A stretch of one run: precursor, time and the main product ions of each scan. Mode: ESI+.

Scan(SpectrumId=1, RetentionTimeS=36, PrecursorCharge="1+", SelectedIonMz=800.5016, mass=np.array([96.921, 272.794, 98.918, 274.791, 256.820, 258.817, 270.796, 390.703, 80.948, 290.788, 214.836, 254.823, 196.865, 332.749]), h=np.array([100, 85, 61, 61, 45, 36, 33, 25, 22, 21, 20, 20, 19, 19]))

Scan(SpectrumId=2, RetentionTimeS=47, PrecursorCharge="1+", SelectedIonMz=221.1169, mass=np.array([221.115, 165.054, 179.106, 161.095, 203.105, 175.111, 193.122, 203.068, 137.058, 161.059, 193.084, 133.100, 161.131, 147.116]), h=np.array([100, 27, 24, 9, 9, 5, 4, 4, 3, 3, 3, 3, 3, 3]))

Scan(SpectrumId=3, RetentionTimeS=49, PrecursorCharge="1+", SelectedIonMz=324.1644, mass=np.array([324.167, 306.153, 160.096, 292.138, 146.080, 130.086, 118.086, 274.127, 288.143, 144.101, 262.164, 178.107, 74.059, 88.075]), h=np.array([100, 65, 39, 28, 23, 19, 18, 11, 10, 9, 7, 7, 6, 5]))

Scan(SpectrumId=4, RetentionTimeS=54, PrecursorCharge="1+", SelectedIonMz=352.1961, mass=np.array([174.112, 334.185, 334.095, 334.136, 132.102, 118.086, 188.127, 156.102, 88.075, 192.122, 216.098, 306.101, 112.075, 100.075]), h=np.array([100, 14, 12, 9, 8, 8, 8, 6, 6, 6, 6, 5, 5, 5]))

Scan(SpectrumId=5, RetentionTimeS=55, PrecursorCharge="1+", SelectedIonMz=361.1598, mass=np.array([361.158, 317.133, 302.144, 315.133, 346.136, 328.125, 244.105, 343.093, 241.118, 269.114, 129.102, 343.128, 316.122, 296.101]), h=np.array([100, 15, 4, 4, 4, 3, 3, 2, 1, 1, 1, 1, 1, 1]))

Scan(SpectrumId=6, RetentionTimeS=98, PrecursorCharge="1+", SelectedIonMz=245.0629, mass=np.array([245.062, 126.011, 187.056, 199.075, 217.084, 199.110, 88.038, 217.121, 171.079, 189.089, 171.116, 185.059, 227.104, 203.140]), h=np.array([100, 2, 2, 2, 1, 1, 1, 1, 1, 1, 1, 1, 1, 1]))

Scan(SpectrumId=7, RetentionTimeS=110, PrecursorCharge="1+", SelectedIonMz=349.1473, mass=np.array([349.145, 217.104, 331.129, 331.091, 274.201, 248.184, 303.099, 303.130, 305.150, 331.165, 321.107, 332.114, 321.144, 305.113]), h=np.array([100, 10, 5, 3, 2, 2, 2, 1, 1, 1, 1, 1, 1, 1]))

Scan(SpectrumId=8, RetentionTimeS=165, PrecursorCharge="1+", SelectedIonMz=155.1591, mass=np.array([155.159, 121.098, 92.060, 91.054]), h=np.array([100, 71, 26, 16]))

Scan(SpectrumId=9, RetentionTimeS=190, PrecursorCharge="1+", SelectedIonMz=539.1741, mass=np.array([539.168, 393.207, 419.223, 521.194]), h=np.array([100, 4, 2, 1]))

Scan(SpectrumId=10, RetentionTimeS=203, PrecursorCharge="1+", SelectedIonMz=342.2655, mass=np.array([342.263, 324.253, 322.248, 229.181, 211.170, 210.168, 228.178, 209.165, 324.142]), h=np.array([100, 63, 6, 5, 4, 4, 4, 3, 2]))

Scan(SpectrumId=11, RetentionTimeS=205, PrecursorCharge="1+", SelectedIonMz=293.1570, mass=np.array([293.157, 171.120, 172.124, 275.146, 105.033]), h=np.array([100, 88, 6, 5, 4]))

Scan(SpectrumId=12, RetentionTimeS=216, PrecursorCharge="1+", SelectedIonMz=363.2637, mass=np.array([363.262, 346.126, 345.140, 318.132, 346.164]), h=np.array([100, 3, 2, 1, 1]))

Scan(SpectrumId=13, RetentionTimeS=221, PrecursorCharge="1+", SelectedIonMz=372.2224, mass=np.array([117.054, 372.218, 133.085, 89.059, 161.080, 85.028, 177.111, 259.200, 114.091, 242.175, 99.044, 355.257]), h=np.array([100, 61, 31, 26, 12, 6, 6, 5, 4, 3, 3, 3]))

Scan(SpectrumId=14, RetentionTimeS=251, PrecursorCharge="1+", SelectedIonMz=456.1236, mass=np.array([456.119, 251.126, 85.028, 379.038, 249.012, 167.105, 121.100, 257.067, 295.017, 392.835, 162.978, 328.209, 421.079, 133.895]), h=np.array([100, 51, 33, 31, 20, 17, 16, 6, 6, 6, 6, 6, 6, 6]))

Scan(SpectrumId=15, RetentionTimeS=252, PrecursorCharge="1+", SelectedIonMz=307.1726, mass=np.array([185.136, 307.172, 186.139]), h=np.array([100, 68, 8]))

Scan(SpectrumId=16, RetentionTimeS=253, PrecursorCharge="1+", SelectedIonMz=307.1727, mass=np.array([185.136, 307.172, 186.139]), h=np.array([100, 79, 8]))

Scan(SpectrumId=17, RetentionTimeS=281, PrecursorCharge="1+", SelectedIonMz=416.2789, mass=np.array([416.283, 398.268, 274.216, 190.158, 398.162, 380.256, 370.168, 353.156, 89.059, 133.085, 298.164, 381.151, 356.154, 398.124]), h=np.array([100, 54, 22, 9, 7, 5, 5, 4, 3, 3, 3, 3, 2, 2]))

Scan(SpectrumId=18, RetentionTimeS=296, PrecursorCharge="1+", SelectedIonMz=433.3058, mass=np.array([415.295, 170.117, 138.127, 416.298, 156.101, 196.133, 194.117, 203.142, 306.242, 415.183, 371.237, 415.339, 361.181, 415.128]), h=np.array([100, 28, 24, 22, 18, 15, 10, 9, 9, 8, 7, 7, 6, 6]))

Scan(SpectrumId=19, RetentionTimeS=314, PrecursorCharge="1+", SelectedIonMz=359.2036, mass=np.array([359.203, 256.226, 238.216, 116.106, 341.138, 313.144, 341.177, 313.179, 299.127, 295.132, 281.117, 253.121, 285.147, 323.163]), h=np.array([100, 20, 2, 2, 2, 2, 1, 1, 1, 1, 1, 1, 1, 1]))

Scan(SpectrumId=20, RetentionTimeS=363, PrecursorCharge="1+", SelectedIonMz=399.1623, mass=np.array([399.164, 295.114, 313.124, 227.088, 195.062, 209.078, 281.098, 353.174, 381.166, 381.203, 335.160, 213.073, 339.159, 353.212]), h=np.array([100, 34, 32, 28, 12, 9, 5, 5, 3, 3, 3, 3, 3, 2]))

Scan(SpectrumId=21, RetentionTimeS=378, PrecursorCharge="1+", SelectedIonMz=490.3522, mass=np.array([430.330, 273.222, 383.293, 412.318, 472.335, 116.979, 80.878, 286.017, 259.279, 433.735, 255.210, 443.708, 227.102]), h=np.array([100, 25, 22, 18, 17, 6, 6, 6, 6, 6, 6, 6, 6]))

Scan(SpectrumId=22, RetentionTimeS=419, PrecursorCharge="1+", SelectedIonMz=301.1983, mass=np.array([301.199, 283.169, 241.122, 255.137, 283.132, 255.174, 241.157, 227.142, 273.185, 199.111, 213.128, 227.107, 259.134, 259.171]), h=np.array([100, 4, 3, 3, 2, 2, 2, 1, 1, 1, 1, 1, 1, 1]))

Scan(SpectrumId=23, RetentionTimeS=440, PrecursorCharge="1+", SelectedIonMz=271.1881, mass=np.array([271.188, 240.231, 254.247, 211.111, 253.158]), h=np.array([100, 26, 4, 1, 1]))

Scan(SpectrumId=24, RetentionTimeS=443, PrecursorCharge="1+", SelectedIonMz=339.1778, mass=np.array([339.179, 321.180, 293.189, 279.137, 297.181, 293.151, 121.100, 239.143, 311.198, 237.127, 279.172, 211.109, 173.095, 81.069]), h=np.array([100, 4, 4, 4, 3, 3, 3, 3, 3, 3, 2, 2, 2, 2]))

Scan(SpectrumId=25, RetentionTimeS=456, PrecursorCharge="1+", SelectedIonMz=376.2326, mass=np.array([140.037, 113.059, 358.207, 228.232, 135.117, 109.101, 340.160, 331.189, 340.194, 330.244, 330.178, 191.109, 336.775, 218.127]), h=np.array([100, 98, 22, 15, 12, 9, 9, 8, 7, 7, 7, 6, 6, 6]))

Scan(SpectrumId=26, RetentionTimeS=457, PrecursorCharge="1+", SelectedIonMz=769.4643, mass=np.array([769.461, 709.439, 200.237, 691.434, 201.240, 751.427, 153.852, 650.944, 747.939, 563.120, 724.950, 216.242, 106.938, 177.126]), h=np.array([100, 44, 26, 8, 7, 4, 2, 2, 2, 2, 2, 2, 2, 2]))

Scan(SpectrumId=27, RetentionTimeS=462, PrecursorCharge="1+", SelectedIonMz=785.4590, mass=np.array([785.456, 725.434, 707.419, 767.437, 689.405, 358.304, 82.922, 208.957, 671.395, 373.444, 69.908, 160.173, 106.092]), h=np.array([100, 88, 34, 17, 12, 4, 4, 4, 4, 4, 3, 3, 3]))

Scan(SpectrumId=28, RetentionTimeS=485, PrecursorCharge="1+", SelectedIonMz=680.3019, mass=np.array([534.377, 552.387, 282.206, 438.112, 516.366, 156.101, 310.200, 322.236, 680.296, 460.340, 478.351, 662.291, 442.331, 208.169]), h=np.array([100, 78, 75, 71, 64, 31, 31, 28, 27, 23, 14, 14, 11, 11]))

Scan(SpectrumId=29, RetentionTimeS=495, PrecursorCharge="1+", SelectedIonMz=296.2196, mass=np.array([296.218, 264.193, 221.117, 268.139, 140.970, 227.048, 115.937, 142.123, 89.890]), h=np.array([100, 2, 1, 1, 1, 1, 1, 1, 1]))

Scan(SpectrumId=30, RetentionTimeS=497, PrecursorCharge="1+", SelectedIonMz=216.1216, mass=np.array([216.120, 103.996, 71.085, 102.000, 103.004, 57.069]), h=np.array([100, 91, 9, 7, 5, 4]))

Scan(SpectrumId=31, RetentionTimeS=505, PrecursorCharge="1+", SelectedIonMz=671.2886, mass=np.array([295.114, 381.150, 671.281, 399.161, 395.165, 467.187, 313.125, 481.203, 567.238, 499.211, 309.130, 281.099, 585.246, 209.077]), h=np.array([100, 94, 69, 60, 49, 45, 43, 41, 38, 37, 26, 22, 21, 21]))

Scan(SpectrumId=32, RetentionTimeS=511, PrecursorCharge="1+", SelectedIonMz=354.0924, mass=np.array([336.200, 173.133, 95.085, 81.070, 149.133, 107.085, 308.170, 64.995, 121.101, 163.149, 123.053, 159.912, 238.005, 255.983]), h=np.array([100, 89, 82, 68, 66, 61, 55, 47, 46, 43, 42, 41, 41, 41]))

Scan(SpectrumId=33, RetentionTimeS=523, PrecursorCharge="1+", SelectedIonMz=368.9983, mass=np.array([241.085, 223.075, 227.070, 242.093, 195.080, 337.198, 187.039, 368.998, 224.082, 199.075, 181.064]), h=np.array([100, 44, 40, 32, 11, 8, 8, 7, 6, 6, 5]))

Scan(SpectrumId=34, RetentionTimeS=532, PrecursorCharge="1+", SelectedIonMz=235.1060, mass=np.array([235.106, 151.039, 111.053, 152.042]), h=np.array([100, 55, 21, 3]))

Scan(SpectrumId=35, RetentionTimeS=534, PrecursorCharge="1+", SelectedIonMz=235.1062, mass=np.array([235.105, 151.038, 111.053]), h=np.array([100, 45, 17]))

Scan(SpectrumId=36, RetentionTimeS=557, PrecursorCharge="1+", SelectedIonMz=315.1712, mass=np.array([315.170, 170.085, 154.108, 171.089, 153.102, 114.961, 186.164, 155.112]), h=np.array([100, 94, 51, 7, 5, 4, 4, 4]))

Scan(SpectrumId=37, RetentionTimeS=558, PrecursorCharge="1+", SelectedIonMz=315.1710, mass=np.array([315.170, 170.085, 154.108, 153.102, 186.164, 114.961]), h=np.array([100, 65, 35, 3, 3, 3]))

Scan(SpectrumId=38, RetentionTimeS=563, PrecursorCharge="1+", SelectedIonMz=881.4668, mass=np.array([881.460, 184.073, 235.163, 75.882, 350.028, 108.953, 377.158, 442.917, 451.666, 208.083, 101.876, 190.111, 272.040, 171.899]), h=np.array([100, 14, 13, 7, 7, 6, 6, 6, 6, 6, 6, 6, 6, 6]))

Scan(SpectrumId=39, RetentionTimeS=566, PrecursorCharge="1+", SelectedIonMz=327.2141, mass=np.array([327.380, 326.377, 327.213, 327.249, 327.023, 327.163, 327.113]), h=np.array([100, 56, 31, 15, 4, 3, 3]))

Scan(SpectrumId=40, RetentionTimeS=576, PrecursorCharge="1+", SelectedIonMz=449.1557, mass=np.array([426.138, 444.149, 421.133, 449.153, 403.123, 408.126, 383.098, 145.101]), h=np.array([100, 80, 73, 28, 21, 14, 4, 3]))

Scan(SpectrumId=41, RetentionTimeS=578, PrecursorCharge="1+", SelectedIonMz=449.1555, mass=np.array([426.138, 421.132, 444.148, 449.154, 403.122, 408.126, 383.096, 385.110, 365.086]), h=np.array([100, 82, 80, 31, 22, 12, 7, 3, 3]))

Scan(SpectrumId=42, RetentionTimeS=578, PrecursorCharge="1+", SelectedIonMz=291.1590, mass=np.array([291.156, 273.185, 271.018, 281.036, 109.101, 255.175, 121.101, 231.138, 273.222, 199.113, 95.086, 163.112, 213.164, 161.097]), h=np.array([100, 8, 8, 7, 6, 6, 5, 4, 4, 4, 4, 4, 4, 4]))

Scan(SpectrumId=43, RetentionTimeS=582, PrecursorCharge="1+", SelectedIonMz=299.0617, mass=np.array([281.190, 281.154, 239.142, 253.195, 271.169, 239.106, 257.117, 268.263, 239.179, 288.000, 183.116, 135.080, 211.148, 241.122]), h=np.array([100, 89, 83, 72, 62, 57, 56, 56, 53, 53, 52, 52, 50, 49]))

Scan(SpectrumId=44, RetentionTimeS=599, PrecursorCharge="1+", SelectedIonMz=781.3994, mass=np.array([321.124, 251.046, 391.202, 184.072, 71.085]), h=np.array([100, 63, 56, 6, 4]))

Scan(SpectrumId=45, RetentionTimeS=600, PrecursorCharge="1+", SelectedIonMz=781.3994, mass=np.array([321.124, 251.046, 391.202, 184.073, 71.086]), h=np.array([100, 62, 61, 18, 4]))

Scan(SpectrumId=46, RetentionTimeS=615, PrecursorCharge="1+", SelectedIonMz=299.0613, mass=np.array([239.142, 281.154, 211.111, 111.117, 281.190, 215.144, 287.998, 253.158, 243.138, 185.018, 253.195, 229.123, 194.894, 261.860]), h=np.array([100, 98, 92, 87, 79, 73, 71, 69, 56, 55, 53, 53, 51, 51]))

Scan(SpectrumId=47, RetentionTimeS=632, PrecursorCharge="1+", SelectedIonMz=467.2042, mass=np.array([355.078, 467.203, 311.089, 198.964, 242.954, 356.081, 312.092]), h=np.array([100, 97, 50, 39, 31, 11, 5]))

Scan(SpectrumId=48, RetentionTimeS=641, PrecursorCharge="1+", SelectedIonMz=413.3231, mass=np.array([413.322, 413.181, 413.128]), h=np.array([100, 10, 6]))

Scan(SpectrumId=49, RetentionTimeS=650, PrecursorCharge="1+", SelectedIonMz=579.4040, mass=np.array([579.403, 213.163, 487.355, 133.101, 173.132, 257.188, 215.179, 231.173, 147.116, 159.116, 121.101, 95.085, 109.101, 119.085]), h=np.array([100, 38, 32, 30, 29, 28, 28, 26, 26, 25, 24, 23, 21, 21]))

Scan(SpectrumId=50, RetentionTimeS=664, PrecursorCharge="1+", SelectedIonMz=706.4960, mass=np.array([495.264, 551.326, 607.389, 439.197, 454.220, 580.355, 187.876, 184.072, 543.162, 211.969]), h=np.array([100, 86, 28, 8, 5, 4, 4, 3, 3, 3]))

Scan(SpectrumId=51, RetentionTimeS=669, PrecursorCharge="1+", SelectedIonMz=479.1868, mass=np.array([474.180, 274.122, 451.164, 275.129, 456.169, 479.186, 260.106, 261.114, 316.168, 191.036, 288.137, 395.117, 311.023, 339.055]), h=np.array([100, 52, 42, 27, 27, 21, 20, 20, 19, 17, 16, 13, 11, 9]))

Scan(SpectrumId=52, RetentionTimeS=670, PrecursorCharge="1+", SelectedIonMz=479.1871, mass=np.array([474.180, 274.122, 451.164, 456.170, 275.130, 261.114, 479.187, 260.106, 191.036, 316.169, 288.138, 395.117, 232.076, 315.162]), h=np.array([100, 53, 36, 26, 25, 23, 23, 21, 19, 18, 15, 11, 8, 8]))

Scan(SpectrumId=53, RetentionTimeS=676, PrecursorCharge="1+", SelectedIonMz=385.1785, mass=np.array([385.179, 385.137, 385.290, 384.137, 384.327, 384.186]), h=np.array([100, 30, 11, 3, 1, 1]))

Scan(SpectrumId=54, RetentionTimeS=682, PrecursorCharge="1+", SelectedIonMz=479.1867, mass=np.array([474.180, 260.106, 451.164, 274.121, 261.114, 246.090, 456.169, 479.185, 316.168, 275.129, 395.117, 339.054, 191.036, 288.137]), h=np.array([100, 64, 56, 53, 29, 29, 26, 26, 24, 18, 15, 15, 14, 13]))

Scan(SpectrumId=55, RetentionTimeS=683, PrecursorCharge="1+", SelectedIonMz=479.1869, mass=np.array([474.180, 260.106, 451.164, 274.122, 246.090, 456.169, 261.114, 316.168, 479.185, 275.129, 247.098, 327.054, 395.117, 339.054]), h=np.array([100, 73, 71, 54, 37, 30, 29, 27, 25, 18, 16, 16, 15, 15]))

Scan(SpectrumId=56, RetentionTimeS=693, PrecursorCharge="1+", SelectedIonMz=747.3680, mass=np.array([385.177, 386.180, 104.106, 132.101]), h=np.array([100, 19, 11, 4]))

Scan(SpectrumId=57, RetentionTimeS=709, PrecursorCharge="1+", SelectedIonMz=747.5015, mass=np.array([385.177, 386.180, 104.107, 132.101, 469.276, 747.495]), h=np.array([100, 22, 12, 5, 4, 4]))

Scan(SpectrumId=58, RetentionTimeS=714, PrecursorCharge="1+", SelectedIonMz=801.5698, mass=np.array([801.562, 385.172, 104.107, 439.221, 184.073, 132.101, 399.272, 131.888, 523.767, 523.309, 501.359, 202.818, 617.376, 262.973]), h=np.array([100, 14, 14, 13, 11, 8, 5, 5, 5, 5, 5, 4, 4, 4]))

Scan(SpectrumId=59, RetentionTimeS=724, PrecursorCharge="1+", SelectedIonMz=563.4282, mass=np.array([563.426, 311.145, 312.149]), h=np.array([100, 13, 1]))

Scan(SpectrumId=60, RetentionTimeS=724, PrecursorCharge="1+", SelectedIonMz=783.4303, mass=np.array([555.218, 783.426, 270.985, 273.179, 556.221, 329.027]), h=np.array([100, 51, 11, 10, 6, 5]))

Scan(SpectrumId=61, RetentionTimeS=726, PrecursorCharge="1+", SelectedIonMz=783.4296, mass=np.array([555.218, 783.426, 556.221, 270.984, 273.179, 329.027]), h=np.array([100, 43, 19, 10, 9, 5]))

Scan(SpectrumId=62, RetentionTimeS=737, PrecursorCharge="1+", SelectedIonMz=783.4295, mass=np.array([555.218, 783.426, 556.221, 270.985, 273.179, 329.026]), h=np.array([100, 44, 23, 12, 9, 5]))

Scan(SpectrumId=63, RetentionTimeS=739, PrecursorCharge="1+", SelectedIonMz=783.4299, mass=np.array([555.218, 783.425, 556.222, 270.985, 273.179, 329.026]), h=np.array([100, 34, 22, 12, 10, 6]))

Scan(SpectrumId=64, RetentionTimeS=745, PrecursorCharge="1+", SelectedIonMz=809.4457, mass=np.array([555.218, 809.442, 581.234, 270.984, 299.195, 329.026, 273.180, 751.277, 110.964, 288.917, 327.848, 439.895, 285.241, 67.003]), h=np.array([100, 91, 66, 16, 8, 8, 7, 5, 5, 4, 4, 4, 4, 4]))

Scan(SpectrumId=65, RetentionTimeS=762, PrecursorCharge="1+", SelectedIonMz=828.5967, mass=np.array([828.591, 400.315, 522.296, 494.300, 177.824, 733.798, 182.844, 243.945, 439.266, 256.888, 212.040, 59.050, 77.894, 51.963]), h=np.array([100, 15, 4, 4, 2, 2, 2, 2, 2, 2, 2, 2, 2, 2]))

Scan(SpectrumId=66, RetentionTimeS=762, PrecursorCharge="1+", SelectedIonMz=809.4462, mass=np.array([555.219, 809.441, 581.234, 270.984, 299.195, 329.025, 273.180]), h=np.array([100, 95, 87, 20, 14, 11, 6]))

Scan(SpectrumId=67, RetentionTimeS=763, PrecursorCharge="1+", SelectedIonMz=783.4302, mass=np.array([555.219, 783.426, 270.984, 273.179, 285.241, 329.026]), h=np.array([100, 50, 11, 10, 4, 3]))

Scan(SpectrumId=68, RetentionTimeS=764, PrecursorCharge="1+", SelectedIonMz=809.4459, mass=np.array([555.218, 581.234, 809.440, 270.984, 299.194, 273.180, 329.027, 288.995]), h=np.array([100, 83, 80, 19, 12, 9, 9, 4]))

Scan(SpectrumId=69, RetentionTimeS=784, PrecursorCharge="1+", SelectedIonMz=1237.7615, mass=np.array([630.373, 629.369, 631.376, 671.391, 569.652, 1190.832]), h=np.array([100, 61, 56, 4, 3, 3]))

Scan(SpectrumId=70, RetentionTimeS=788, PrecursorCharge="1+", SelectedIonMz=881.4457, mass=np.array([603.218, 881.441, 605.234, 270.985, 323.194, 321.178, 329.025, 604.215, 288.996, 606.227, 579.211, 335.081]), h=np.array([100, 78, 72, 23, 16, 14, 13, 6, 4, 4, 4, 3]))

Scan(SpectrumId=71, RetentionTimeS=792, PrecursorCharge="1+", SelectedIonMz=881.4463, mass=np.array([603.218, 881.440, 605.233, 270.985, 323.195, 321.179, 329.024, 579.213, 303.907, 267.848, 755.292, 678.167, 838.818, 586.228]), h=np.array([100, 72, 68, 24, 17, 15, 13, 6, 5, 4, 4, 3, 3, 3]))

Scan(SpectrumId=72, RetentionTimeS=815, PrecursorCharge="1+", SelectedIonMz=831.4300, mass=np.array([555.218, 831.426, 603.217, 270.983, 321.179, 329.027, 273.178, 453.214, 579.353, 288.995, 531.358]), h=np.array([100, 69, 43, 13, 12, 9, 8, 4, 4, 3, 3]))

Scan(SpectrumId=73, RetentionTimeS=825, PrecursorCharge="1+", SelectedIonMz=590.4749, mass=np.array([590.482, 348.250, 505.242, 334.242, 136.060, 200.184, 404.156, 537.138, 390.880, 456.059, 588.685, 123.131, 89.946, 185.782]), h=np.array([100, 27, 15, 7, 5, 5, 4, 4, 4, 4, 4, 4, 4, 4]))

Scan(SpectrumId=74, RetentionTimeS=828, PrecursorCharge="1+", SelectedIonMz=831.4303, mass=np.array([555.219, 831.426, 603.219, 270.985, 329.028, 321.178, 273.178, 288.995, 579.352]), h=np.array([100, 82, 71, 21, 12, 12, 10, 4, 4]))

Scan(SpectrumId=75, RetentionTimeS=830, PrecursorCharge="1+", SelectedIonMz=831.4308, mass=np.array([555.218, 831.425, 603.218, 270.985, 321.182, 329.026, 273.179, 288.995, 453.213, 285.241]), h=np.array([100, 73, 68, 23, 12, 10, 9, 5, 4, 4]))

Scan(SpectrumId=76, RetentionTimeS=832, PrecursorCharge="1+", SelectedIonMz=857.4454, mass=np.array([555.218, 857.441, 629.231, 347.194, 270.984, 329.026, 273.178]), h=np.array([100, 42, 19, 12, 11, 9, 4]))

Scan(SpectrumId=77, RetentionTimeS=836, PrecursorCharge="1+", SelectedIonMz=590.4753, mass=np.array([590.480, 505.243, 348.249, 386.177, 522.216, 298.037, 502.897, 380.084, 156.182, 62.946, 60.013]), h=np.array([100, 42, 30, 8, 6, 3, 3, 3, 3, 3, 3]))

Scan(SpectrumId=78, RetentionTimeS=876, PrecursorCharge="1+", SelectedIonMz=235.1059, mass=np.array([235.106, 151.038, 111.053, 175.111, 217.120, 189.127, 175.075, 217.085, 189.091, 193.122, 147.079, 207.053, 161.133, 211.927]), h=np.array([100, 51, 17, 5, 5, 4, 4, 3, 3, 2, 2, 2, 2, 2]))

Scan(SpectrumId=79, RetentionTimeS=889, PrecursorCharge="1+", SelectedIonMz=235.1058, mass=np.array([235.106, 151.038, 111.053, 217.121, 175.111, 175.075, 189.128, 217.085, 147.080, 179.107, 193.086, 86.096, 188.960, 151.075]), h=np.array([100, 46, 16, 5, 4, 3, 3, 3, 3, 2, 2, 2, 2, 2]))

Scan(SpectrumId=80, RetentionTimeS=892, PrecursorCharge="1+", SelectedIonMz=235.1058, mass=np.array([235.104, 151.038, 111.053, 217.121, 175.111, 189.127, 175.075, 189.089, 193.121, 161.094, 217.084, 207.052, 179.105, 211.925]), h=np.array([100, 47, 18, 6, 4, 4, 4, 3, 3, 3, 3, 2, 2, 2]))

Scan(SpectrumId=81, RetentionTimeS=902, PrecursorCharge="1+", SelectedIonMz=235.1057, mass=np.array([235.105, 151.038, 111.053, 175.075, 217.121, 217.084, 175.111, 189.126, 179.106, 189.090, 161.095, 193.085, 151.074, 193.122]), h=np.array([100, 46, 16, 3, 3, 3, 3, 3, 3, 2, 2, 2, 2, 2]))

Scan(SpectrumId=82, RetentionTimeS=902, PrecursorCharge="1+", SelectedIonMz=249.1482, mass=np.array([249.145, 231.136, 203.105, 189.090, 231.099, 161.096, 203.142, 189.127, 207.101, 159.116, 207.137, 147.080, 165.054, 193.085]), h=np.array([100, 22, 22, 17, 14, 11, 11, 11, 10, 8, 8, 8, 7, 7]))

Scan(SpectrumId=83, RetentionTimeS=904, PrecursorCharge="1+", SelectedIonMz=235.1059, mass=np.array([235.104, 151.038, 111.053, 217.084, 175.111, 217.119, 189.126, 175.074, 189.089, 193.084, 193.121, 161.095, 207.099, 179.105]), h=np.array([100, 46, 15, 3, 3, 3, 3, 3, 3, 2, 2, 2, 2, 2]))

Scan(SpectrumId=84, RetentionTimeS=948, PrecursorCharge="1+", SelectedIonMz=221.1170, mass=np.array([221.115, 165.054, 179.105, 175.111, 175.075, 203.106, 133.101, 161.095, 193.122, 165.090, 137.059, 163.075, 147.080, 203.140]), h=np.array([100, 32, 19, 9, 8, 8, 6, 6, 6, 5, 5, 4, 4, 4]))

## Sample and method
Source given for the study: environmental samples
Mass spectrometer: LTQ Orbitrap Elite
Material: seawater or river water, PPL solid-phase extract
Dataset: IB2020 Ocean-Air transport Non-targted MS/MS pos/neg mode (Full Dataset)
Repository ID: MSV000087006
